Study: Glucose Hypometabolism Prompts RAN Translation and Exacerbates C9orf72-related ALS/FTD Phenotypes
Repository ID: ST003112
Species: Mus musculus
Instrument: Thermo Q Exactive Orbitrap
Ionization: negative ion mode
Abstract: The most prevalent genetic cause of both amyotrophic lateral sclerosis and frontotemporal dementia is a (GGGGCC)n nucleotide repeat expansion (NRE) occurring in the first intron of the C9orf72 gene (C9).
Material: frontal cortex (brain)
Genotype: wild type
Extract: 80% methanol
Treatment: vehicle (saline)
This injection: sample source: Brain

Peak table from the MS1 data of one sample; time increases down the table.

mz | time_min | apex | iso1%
125.900 | 10.47 | 9.0e4 | -
194.905 | 10.47 | 8.9e4 | -
237.124 | 10.47 | 7.2e4 | -
116.046 | 10.47 | 7.1e4 | -
123.056 | 10.47 | 5.6e4 | -
169.098 | 10.47 | 5.6e4 | -
589.092 | 10.47 | 5.6e4 | -
173.045 | 10.47 | 5.4e4 | -
95.025 | 10.47 | 5.4e4 | -
189.077 | 10.47 | 5.3e4 | -
248.041 | 10.47 | 5.0e4 | -
356.113 | 10.47 | 4.4e4 | -
201.077 | 10.47 | 4.0e4 | -
226.096 | 10.47 | 3.3e4 | -
321.046 | 10.47 | 3.2e4 | -
119.039 | 10.47 | 3.1e4 | -
417.126 | 10.47 | 3.0e4 | -
809.097 | 10.47 | 3.0e4 | -
87.020 | 10.47 | 2.7e4 | -
312.007 | 10.47 | 2.3e4 | -
185.056 | 10.47 | 2.2e4 | -
179.056 | 10.49 | 2.7e5 | -
323.073 | 10.49 | 1.8e5 | -
140.071 | 10.49 | 1.0e5 | -
187.061 | 10.49 | 7.3e4 | -
305.011 | 10.49 | 6.6e4 | -
128.039 | 10.49 | 5.3e4 | -
173.957 | 10.49 | 5.2e4 | -
877.157 | 10.49 | 5.2e4 | -
171.139 | 10.49 | 5.0e4 | -
120.012 | 10.49 | 4.9e4 | -
250.986 | 10.49 | 4.2e4 | -
174.992 | 10.49 | 4.1e4 | -
161.056 | 10.49 | 4.1e4 | -
140.046 | 10.49 | 4.1e4 | -
160.061 | 10.49 | 3.7e4 | -
229.071 | 10.49 | 3.5e4 | -
203.056 | 10.49 | 3.4e4 | -
150.002 | 10.49 | 3.3e4 | -
154.051 | 10.49 | 3.1e4 | -
174.954 | 10.49 | 3.1e4 | -
108.045 | 10.49 | 3.1e4 | -
611.074 | 10.49 | 3.0e4 | -
337.041 | 10.49 | 2.6e4 | -
383.046 | 10.51 | 3.4e5 | -
231.098 | 10.51 | 1.7e5 | -
440.155 | 10.51 | 1.5e5 | -
375.949 | 10.51 | 1.3e5 | -
365.035 | 10.51 | 1.0e5 | -
133.014 | 10.51 | 9.9e4 | -
184.061 | 10.51 | 9.7e4 | -
523.154 | 10.51 | 4.5e4 | -
154.947 | 10.51 | 4.1e4 | -
402.060 | 10.51 | 3.0e4 | -
149.944 | 10.51 | 3.0e4 | -
171.020 | 10.51 | 2.8e4 | -
152.002 | 10.51 | 2.7e4 | -
371.082 | 10.51 | 2.6e4 | -
256.236 | 10.51 | 2.4e4 | -
139.999 | 10.51 | 2.3e4 | -
142.014 | 10.51 | 2.3e4 | -
235.953 | 10.53 | 1.6e5 | -
388.065 | 10.53 | 1.4e5 | -
232.979 | 10.53 | 1.3e5 | -
404.059 | 10.53 | 9.9e4 | -
321.130 | 10.53 | 9.0e4 | -
144.006 | 10.53 | 8.9e4 | -
215.046 | 10.53 | 5.1e4 | -
179.035 | 10.53 | 4.6e4 | -
347.025 | 10.53 | 4.0e4 | -
320.062 | 10.53 | 3.8e4 | -
135.050 | 10.53 | 3.5e4 | -
327.056 | 10.53 | 3.4e4 | -
679.133 | 10.53 | 3.3e4 | -
363.020 | 10.53 | 3.1e4 | -
128.073 | 10.53 | 3.0e4 | -
126.905 | 10.53 | 2.4e4 | -
429.104 | 10.55 | 2.3e5 | 16
99.006 | 10.55 | 2.0e5 | -
256.049 | 10.55 | 1.5e5 | -
361.045 | 10.55 | 1.5e5 | -
296.051 | 10.55 | 1.5e5 | -
122.025 | 10.55 | 1.5e5 | -
319.026 | 10.55 | 1.2e5 | -
100.004 | 10.55 | 9.3e4 | -
466.123 | 10.55 | 4.9e4 | -
166.054 | 10.55 | 4.2e4 | -
377.002 | 10.55 | 3.8e4 | -
119.039 | 10.55 | 3.7e4 | -
148.061 | 10.55 | 2.8e4 | -
115.015 | 10.55 | 2.8e4 | -
152.071 | 10.55 | 2.6e4 | -
185.045 | 10.55 | 2.2e4 | -
156.990 | 10.57 | 1.5e5 | -
356.103 | 10.57 | 8.2e4 | -
451.086 | 10.57 | 6.7e4 | -
214.057 | 10.57 | 6.7e4 | -
200.056 | 10.57 | 3.6e4 | -
211.001 | 10.57 | 3.3e4 | -
119.030 | 10.57 | 3.1e4 | -
